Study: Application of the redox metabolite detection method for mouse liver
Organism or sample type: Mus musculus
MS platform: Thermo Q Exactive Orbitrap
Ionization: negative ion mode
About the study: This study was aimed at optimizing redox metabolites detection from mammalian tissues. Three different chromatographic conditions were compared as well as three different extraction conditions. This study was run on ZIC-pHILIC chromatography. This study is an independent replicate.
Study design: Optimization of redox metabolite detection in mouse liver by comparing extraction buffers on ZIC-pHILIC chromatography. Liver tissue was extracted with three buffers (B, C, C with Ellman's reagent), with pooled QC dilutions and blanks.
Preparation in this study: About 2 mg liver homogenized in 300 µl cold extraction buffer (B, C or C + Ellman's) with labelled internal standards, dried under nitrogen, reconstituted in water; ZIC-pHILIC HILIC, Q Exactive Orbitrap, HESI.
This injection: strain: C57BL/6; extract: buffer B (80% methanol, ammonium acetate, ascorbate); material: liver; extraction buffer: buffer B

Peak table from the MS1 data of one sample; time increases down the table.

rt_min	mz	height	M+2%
9.30	127.040	3.1e4	-
9.30	155.071	3.0e4	-
9.30	299.100	2.8e4	-
9.30	82.030	2.3e4	-
9.30	265.164	2.1e4	-
9.30	558.066	2.0e4	-
9.30	239.065	2.0e4	-
9.32	313.113	6.6e4	-
9.32	297.973	4.1e4	-
9.32	460.110	2.3e4	-
9.32	293.062	2.2e4	-
9.33	144.067	1.2e5	-
9.33	465.140	1.0e5	-
9.33	684.088	8.8e4	-
9.33	113.036	6.0e4	-
9.33	562.037	5.8e4	-
9.33	314.041	4.6e4	-
9.33	154.087	3.5e4	-
9.33	125.900	3.4e4	-
9.33	578.089	3.4e4	-
9.33	340.125	3.4e4	-
9.33	335.096	3.3e4	-
9.33	173.082	3.3e4	-
9.33	265.083	3.1e4	-
9.33	375.950	2.9e4	-
9.33	130.051	2.6e4	-
9.33	449.109	2.6e4	-
9.33	139.076	2.5e4	-
9.33	307.115	2.4e4	-
9.34	394.966	6.5e4	-
9.34	279.053	6.5e4	-
9.34	322.083	6.2e4	-
9.35	185.009	1.3e5	-
9.35	107.036	8.5e4	-
9.35	145.069	3.8e4	-
9.35	207.037	3.5e4	-
9.35	151.051	3.3e4	-
9.35	94.993	3.0e4	-
9.35	116.080	3.0e4	-
9.35	600.071	2.6e4	-
9.35	433.057	2.5e4	-
9.35	179.989	2.3e4	-
9.35	157.051	2.1e4	-
9.37	294.180	2.7e4	-
9.38	200.057	5.4e4	-
9.38	227.072	4.8e4	-
9.38	203.020	4.8e4	-
9.38	466.124	3.1e4	-
9.38	319.028	2.7e4	-
9.38	107.025	2.6e4	-
9.38	377.003	2.3e4	-
9.38	86.000	2.2e4	-
9.39	496.110	2.7e4	-
9.40	88.004	6.4e4	-
9.40	969.192	4.7e4	-
9.40	220.147	3.6e4	-
9.40	114.056	2.9e4	-
9.40	227.129	2.4e4	-
9.40	159.103	2.1e4	-
9.43	475.056	7.7e4	-
9.43	344.033	7.2e4	-
9.43	153.036	6.9e4	-
9.43	261.073	3.0e4	-
9.43	160.062	2.9e4	-
9.43	163.113	2.7e4	-
9.43	341.109	2.6e4	-
9.43	325.078	2.3e4	-
9.43	266.152	2.3e4	-
9.43	113.097	2.1e4	-
9.43	251.166	2.0e4	-
9.44	337.078	7.0e4	-
9.45	74.025	3.8e4	-
9.45	366.015	3.1e4	-
9.45	183.103	3.1e4	-
9.45	222.915	2.4e4	-
9.45	181.014	2.4e4	-
9.45	164.955	2.2e4	-
9.45	330.064	2.0e4	-
9.47	615.129	5.1e4	-
9.48	288.066	1.5e5	-
9.48	287.064	1.2e5	-
9.48	153.067	6.5e4	-
9.48	366.006	5.5e4	-
9.48	308.042	4.3e4	-
9.48	201.113	2.7e4	-
9.48	131.071	2.6e4	-
9.48	171.078	2.5e4	-
9.48	165.997	2.3e4	-
9.48	631.180	2.3e4	-
9.48	595.141	2.1e4	-
9.48	695.079	2.0e4	-
9.50	344.024	1.2e5	-
9.50	679.111	6.7e4	-
9.50	288.056	6.6e4	-
9.50	328.047	4.1e4	-
9.50	657.128	1.4e5	-
9.50	143.046	7.0e4	-
9.50	651.112	6.7e4	-
9.50	378.098	6.4e4	-
9.50	76.521	5.7e4	-
9.50	177.034	5.2e4	-
9.50	325.097	4.4e4	-
9.50	318.047	3.5e4	-
9.50	185.057	3.5e4	-
9.50	632.271	3.4e4	-
9.50	137.987	3.0e4	-
9.50	141.067	3.0e4	-
9.50	221.182	2.8e4	-
9.50	277.145	2.6e4	-
9.50	498.103	2.6e4	-
9.50	108.045	2.5e4	-
9.50	211.134	2.5e4	-
9.50	618.256	2.5e4	-
9.50	141.056	2.3e4	-
9.50	82.030	2.3e4	-
9.50	310.077	2.2e4	-
9.50	173.046	2.2e4	-
9.50	215.092	2.0e4	-
9.50	782.144	2.0e4	-
9.52	673.092	5.4e4	-
9.52	653.142	3.0e4	-
9.53	129.541	1.0e5	-
9.53	74.025	8.7e4	-
9.53	135.541	6.6e4	-
9.53	153.533	5.4e4	-
9.53	199.025	5.3e4	-
9.53	160.008	3.7e4	-
9.53	350.029	3.1e4	-
9.53	321.131	3.0e4	-
9.53	345.027	2.7e4	-
9.53	351.044	2.6e4	-
9.53	304.061	2.4e4	-
9.53	140.035	2.4e4	-
9.53	488.028	2.3e4	-
9.53	183.968	2.2e4	-
9.53	239.004	2.2e4	-
9.55	309.075	1.5e5	-
9.55	329.063	1.4e5	-
9.55	306.101	8.8e4	-
9.55	330.055	6.8e4	-
9.55	254.078	6.4e4	-
9.55	372.023	5.5e4	-
9.55	179.046	5.1e4	-
9.55	637.144	5.0e4	-
9.55	228.099	4.4e4	-
9.55	137.024	4.1e4	-
9.55	964.214	3.2e4	-
9.55	210.089	2.8e4	-
9.55	572.233	2.6e4	-
9.55	262.087	2.5e4	-
9.57	410.051	3.9e4	-
9.58	418.070	4.7e4	-
9.58	306.106	4.3e4	-
9.58	198.955	3.7e4	-
9.58	335.076	3.6e4	-
9.58	192.043	3.1e4	-
9.58	135.057	2.6e4	-
9.58	262.153	2.2e4	-
9.58	316.981	2.1e4	-
9.58	659.124	2.0e4	-
9.60	460.026	2.6e4	-
9.60	166.029	8.1e4	-
9.60	322.024	3.6e4	-
9.60	521.132	3.1e4	-
9.60	207.139	2.5e4	-
9.60	258.921	2.3e4	-
9.60	105.056	2.2e4	-
9.60	159.030	2.2e4	-
9.62	462.034	7.1e4	-
9.62	497.094	5.1e4	-
9.62	408.079	4.2e4	-
9.62	625.163	2.1e4	-
9.63	440.052	1.1e5	-
9.63	188.963	1.0e5	-
9.63	266.940	6.6e4	-
9.63	280.021	6.1e4	-
9.63	345.088	4.8e4	-
9.63	328.047	3.7e4	-
9.63	168.013	3.0e4	-
9.63	371.067	2.9e4	-
9.63	416.084	2.5e4	-
9.63	519.076	2.3e4	-
9.63	513.059	2.2e4	-
9.63	233.191	2.2e4	-
9.63	475.113	2.2e4	-
9.63	238.932	2.0e4	-
9.63	491.077	2.0e4	-
9.65	291.049	3.0e4	-
9.65	148.050	4.5e4	-
9.65	221.182	4.0e4	-
9.65	108.045	2.8e4	-
9.65	302.003	2.6e4	-
9.65	94.030	2.3e4	-
9.65	199.134	2.2e4	-
9.68	187.025	1.3e5	-
9.68	122.036	1.3e5	-
9.68	105.019	1.3e5	-
9.68	250.093	1.1e5	-
9.68	339.074	1.1e5	-
9.68	307.115	1.1e5	-
